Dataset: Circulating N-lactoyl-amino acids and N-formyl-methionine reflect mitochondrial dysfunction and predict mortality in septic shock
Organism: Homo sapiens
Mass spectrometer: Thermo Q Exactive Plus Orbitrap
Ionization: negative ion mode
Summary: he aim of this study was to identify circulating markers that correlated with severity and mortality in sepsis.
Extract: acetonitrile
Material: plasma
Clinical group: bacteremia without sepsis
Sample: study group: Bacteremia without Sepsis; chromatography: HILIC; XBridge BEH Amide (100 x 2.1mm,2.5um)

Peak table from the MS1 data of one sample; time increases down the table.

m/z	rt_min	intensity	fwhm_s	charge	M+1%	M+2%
242.176	1.99	9.2e4	19	-	-	-
145.087	1.99	9.0e4	36	-	-	-
167.071	1.99	8.4e4	19	-	-	-
237.034	1.99	8.0e4	11	-	-	-
221.067	1.99	7.7e4	13	-	-	-
96.970	1.99	6.4e4	11	-	-	-
561.312	1.99	5.3e4	19	-	-	-
166.984	1.99	4.9e4	11	-	-	-
100.986	1.99	4.7e4	11	-	-	-
176.984	1.99	4.4e4	16	-	-	-
132.996	1.99	4.2e4	14	-	-	-
197.093	1.99	4.0e4	17	-	-	-
123.056	1.99	3.9e4	94	-	-	-
145.041	1.99	3.8e4	40	-	-	-
136.991	1.99	3.7e4	13	-	-	-
237.098	1.99	3.3e4	10	-	-	-
182.032	1.99	3.3e4	7	-	-	-
183.066	1.99	3.2e4	17	-	-	-
163.076	1.99	3.1e4	19	-	-	-
181.010	1.99	3.0e4	11	-	-	-
182.989	1.99	2.9e4	10	-	-	-
158.082	1.99	2.9e4	7	-	-	-
175.098	1.99	2.8e4	11	-	-	-
98.967	1.99	2.7e4	7	-	-	-
156.005	1.99	2.7e4	8	-	-	-
122.976	1.99	2.6e4	10	-	-	-
178.815	2.01	1.1e5	5	-	-	-
219.023	2.01	6.7e4	21	-	-	-
117.929	2.01	5.7e4	13	-	-	-
239.050	2.01	5.3e4	13	-	-	-
214.054	2.01	4.5e4	11	-	-	-
95.980	2.01	3.8e4	16	-	-	-
530.302	2.01	3.2e4	12	-	-	-
429.234	2.03	3.1e5	17	1	23	-
385.208	2.03	2.1e5	16	1	15	-
175.113	2.03	1.8e5	23	-	-	-
115.044	2.03	9.1e4	16	-	-	-
125.036	2.03	7.2e4	17	-	-	-
389.270	2.03	6.4e4	29	-	-	-
582.342	2.03	4.1e4	31	-	-	-
120.057	2.03	3.4e4	51	-	-	-
449.255	2.03	3.4e4	18	-	-	-
163.051	2.03	3.3e4	10	-	-	-
198.041	2.03	2.9e4	8	-	-	-
412.219	2.03	2.7e4	10	-	-	-
473.260	2.05	2.3e5	18	1	24	-
410.987	2.05	6.3e4	5	-	-	-
78.916	2.05	4.8e4	13	-	-	-
222.765	2.07	3.9e5	17	-	-	-
224.763	2.07	3.0e5	17	-	-	-
220.767	2.07	1.6e5	17	-	-	-
512.999	2.07	3.7e4	5	-	-	-
80.893	2.07	2.8e4	6	-	-	-
169.850	2.09	4.8e5	19	-	-	-
167.852	2.09	3.8e5	19	-	-	-
127.076	2.09	1.6e5	16	-	-	-
517.287	2.09	1.6e5	17	1	24	-
375.605	2.09	8.6e4	13	-	-	-
329.657	2.09	4.8e4	13	-	-	-
452.168	2.09	4.3e4	27	-	-	-
886.553	2.09	4.1e4	6	-	-	-
266.918	2.09	3.9e4	13	-	-	-
473.209	2.09	3.6e4	8	-	-	-
514.997	2.09	2.9e4	5	-	-	-
80.941	2.09	2.8e4	6	-	-	-
268.029	2.09	2.7e4	15	-	-	-
78.942	2.09	2.5e4	6	-	-	-
391.286	2.11	6.3e5	27	1	27	-
451.307	2.11	2.2e5	25	1	36	-
181.842	2.11	1.6e5	16	-	-	-
191.108	2.11	1.6e5	24	-	-	-
71.014	2.11	1.6e5	28	-	-	-
296.688	2.11	1.5e5	12	-	-	-
243.765	2.11	7.6e4	13	-	-	-
373.607	2.11	7.6e4	13	-	-	-
226.761	2.11	7.2e4	14	-	-	-
294.690	2.11	7.1e4	11	-	-	-
241.767	2.11	4.1e4	12	-	-	-
471.211	2.11	3.9e4	10	-	-	-
264.920	2.11	3.6e4	16	-	-	-
233.932	2.11	3.5e4	8	-	-	-
245.763	2.11	3.4e4	11	-	-	-
160.843	2.13	5.5e5	12	-	-	-
218.896	2.13	2.2e5	12	-	-	-
248.768	2.13	2.0e5	17	-	-	-
198.799	2.13	1.8e5	12	-	-	-
268.930	2.13	1.6e5	14	-	-	-
207.899	2.13	1.4e5	10	-	-	-
466.183	2.13	1.2e5	28	-	-	-
200.797	2.13	9.6e4	12	-	-	-
177.870	2.13	9.1e4	10	-	-	-
228.954	2.13	8.2e4	11	-	-	-
176.850	2.13	8.0e4	14	-	-	-
181.928	2.13	6.3e4	13	-	-	-
175.872	2.13	5.6e4	7	-	-	-
316.960	2.13	5.5e4	14	-	-	-
459.066	2.13	5.4e4	12	-	-	-
162.920	2.13	4.4e4	16	-	-	-
252.764	2.13	3.7e4	14	-	-	-
176.905	2.13	3.0e4	14	-	-	-
605.339	2.13	2.8e4	14	-	-	-
180.827	2.15	8.7e5	13	-	-	-
461.082	2.15	6.0e5	11	1	22	92
115.004	2.15	4.2e5	12	-	-	-
158.845	2.15	2.9e5	12	-	-	-
562.970	2.15	2.8e5	14	1	29	44
426.055	2.15	2.8e5	24	-	-	-
162.841	2.15	2.7e5	12	-	-	-
339.002	2.15	2.3e5	12	-	-	-
205.901	2.15	2.2e5	11	-	-	-
451.165	2.15	1.9e5	28	-	-	-
151.040	2.15	1.8e5	24	-	-	-
298.686	2.15	1.6e5	12	-	-	-
270.928	2.15	1.6e5	13	-	-	-
171.848	2.15	1.6e5	19	-	-	-
250.766	2.15	1.4e5	17	-	-	-
711.068	2.15	1.1e5	11	1	34	96
216.898	2.15	1.1e5	12	-	-	-
196.801	2.15	8.7e4	12	-	-	-
564.986	2.15	8.1e4	12	-	-	-
246.770	2.15	7.7e4	18	-	-	-
253.967	2.15	7.5e4	12	-	-	-
255.965	2.15	6.8e4	12	-	-	-
356.876	2.15	6.3e4	12	-	-	-
507.979	2.15	6.2e4	13	-	-	-
133.060	2.15	5.7e4	8	-	-	-
318.958	2.15	5.3e4	14	-	-	-
284.733	2.15	4.6e4	10	-	-	-
566.983	2.15	3.8e4	10	-	-	-
861.549	2.15	3.7e4	8	-	-	-
470.003	2.15	3.2e4	10	-	-	-
174.907	2.15	3.1e4	10	-	-	-
676.160	2.15	2.7e4	7	-	-	-
184.823	2.17	8.7e5	13	-	-	-
157.102	2.17	3.7e5	23	1	14	-
337.004	2.17	2.1e5	12	-	-	-
560.972	2.17	1.9e5	14	1	26	-
179.844	2.17	1.7e5	16	-	-	-
127.040	2.17	1.5e5	21	-	-	-
203.903	2.17	1.1e5	11	-	-	-
578.246	2.17	9.1e4	28	1	27	-
226.956	2.17	8.8e4	12	-	-	-
147.045	2.17	8.6e4	21	-	-	-
564.002	2.17	8.2e4	12	-	-	-
300.683	2.17	7.8e4	11	-	-	-
179.930	2.17	6.9e4	11	-	-	-
562.237	2.17	6.7e4	13	-	-	-
434.291	2.17	6.6e4	22	-	-	-
377.603	2.17	6.4e4	13	-	-	-
358.874	2.17	6.4e4	12	-	-	-
598.251	2.17	6.0e4	13	-	-	-
286.731	2.17	5.9e4	10	-	-	-
374.082	2.17	5.8e4	23	-	-	-
505.981	2.17	5.6e4	12	-	-	-
602.262	2.17	5.5e4	13	-	-	-
331.655	2.17	5.4e4	13	-	-	-
678.158	2.17	5.1e4	10	-	-	-
562.988	2.17	4.7e4	10	-	-	-
562.004	2.17	4.6e4	12	-	-	-
179.867	2.17	4.2e4	8	-	-	-
307.677	2.17	4.0e4	13	-	-	-
120.054	2.17	3.6e4	18	-	-	-
416.022	2.17	3.5e4	33	-	-	-
604.015	2.17	3.4e4	10	-	-	-
833.519	2.17	2.7e4	5	-	-	-
173.097	2.17	2.6e4	17	-	-	-
354.878	2.17	2.5e4	7	-	-	-
574.252	2.19	2.9e5	14	1	29	86
245.114	2.19	2.8e5	12	1	13	-
305.679	2.19	2.3e5	16	-	-	-
220.894	2.19	1.1e5	13	-	-	-
132.058	2.19	1.0e5	18	-	-	-
93.035	2.19	7.4e4	25	-	-	-
289.039	2.19	6.4e4	16	-	-	-
133.071	2.19	6.0e4	16	-	-	-
600.271	2.19	4.9e4	14	-	-	-
600.247	2.19	4.2e4	12	-	-	-
160.922	2.19	3.9e4	16	-	-	-
166.095	2.19	3.7e4	17	-	-	-
117.075	2.19	3.0e4	12	-	-	-
584.384	2.19	2.9e4	8	-	-	-
162.901	2.19	2.7e4	14	-	-	-
230.977	2.21	3.5e5	11	1	9	101
212.075	2.21	3.2e5	117	-	-	-
299.685	2.21	1.0e5	14	-	-	-
118.911	2.21	6.7e4	18	-	-	-
560.239	2.21	6.3e4	13	-	-	-
606.012	2.21	5.7e4	12	-	-	-
182.840	2.21	5.2e4	13	-	-	-
257.078	2.21	4.9e4	12	-	-	-
176.002	2.21	4.7e4	16	-	-	-
399.066	2.21	4.4e4	7	-	-	-
415.054	2.21	4.4e4	17	-	-	-
417.052	2.21	4.3e4	18	-	-	-
604.281	2.21	4.2e4	14	-	-	-
135.072	2.21	4.1e4	11	-	-	-
602.285	2.21	3.4e4	11	-	-	-
108.022	2.21	3.4e4	12	-	-	-
444.052	2.21	3.0e4	17	-	-	-
177.128	2.23	8.6e5	13	1	12	-
